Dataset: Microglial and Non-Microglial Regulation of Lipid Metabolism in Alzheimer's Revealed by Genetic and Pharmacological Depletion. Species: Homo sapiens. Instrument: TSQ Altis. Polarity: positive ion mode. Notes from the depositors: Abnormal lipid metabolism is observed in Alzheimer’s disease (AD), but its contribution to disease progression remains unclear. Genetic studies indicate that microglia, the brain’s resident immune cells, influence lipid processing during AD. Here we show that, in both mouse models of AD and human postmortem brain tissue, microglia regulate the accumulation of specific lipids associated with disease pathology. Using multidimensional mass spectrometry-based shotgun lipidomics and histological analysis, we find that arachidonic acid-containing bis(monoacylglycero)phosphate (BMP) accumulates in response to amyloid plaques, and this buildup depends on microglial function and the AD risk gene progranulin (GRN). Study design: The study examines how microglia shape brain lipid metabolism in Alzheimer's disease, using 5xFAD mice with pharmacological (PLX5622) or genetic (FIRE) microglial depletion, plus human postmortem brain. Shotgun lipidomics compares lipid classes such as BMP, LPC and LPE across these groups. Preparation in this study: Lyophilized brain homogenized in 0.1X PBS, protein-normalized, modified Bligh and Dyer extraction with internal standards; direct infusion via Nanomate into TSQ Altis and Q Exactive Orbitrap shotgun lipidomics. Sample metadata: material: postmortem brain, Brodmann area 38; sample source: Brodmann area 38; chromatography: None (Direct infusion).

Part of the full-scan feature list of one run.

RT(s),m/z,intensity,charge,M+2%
32,450.2,2.2e5,-,-
32,397.3,1.7e5,-,-
32,420.2,8.0e4,-,-
33,337.0,4.5e6,-,-
33,237.1,1.2e6,1,-
33,295.1,8.2e5,1,-
33,368.4,8.1e5,-,-
33,369.2,7.2e5,1,-
33,234.1,7.1e5,-,-
33,325.1,5.8e5,1,-
33,211.1,5.6e5,-,-
33,323.1,5.5e5,-,-
33,566.8,5.3e5,1,-
33,483.3,4.8e5,1,-
33,577.8,4.3e5,-,-
33,578.4,4.0e5,-,-
33,435.0,3.7e5,-,-
33,276.1,3.6e5,-,-
33,504.2,3.4e5,-,-
33,416.3,3.0e5,-,-
33,399.4,2.6e5,-,-
33,254.1,2.6e5,-,-
33,255.0,2.3e5,1,-
33,390.1,2.1e5,-,-
33,391.1,1.7e5,-,-
33,438.2,1.4e5,-,-
33,439.2,8.7e4,-,-
34,366.1,3.5e6,1,-
34,289.1,1.6e6,-,-
34,311.1,1.4e6,1,-
34,335.1,1.2e6,1,-
34,209.1,1.1e6,1,-
34,251.1,7.3e5,-,-
34,403.2,6.6e5,1,-
34,424.3,5.9e5,-,-
34,425.2,5.9e5,1,-
34,221.1,5.1e5,1,-
34,562.1,4.0e5,-,-
34,563.4,4.0e5,-,-
34,568.3,3.2e5,-,-
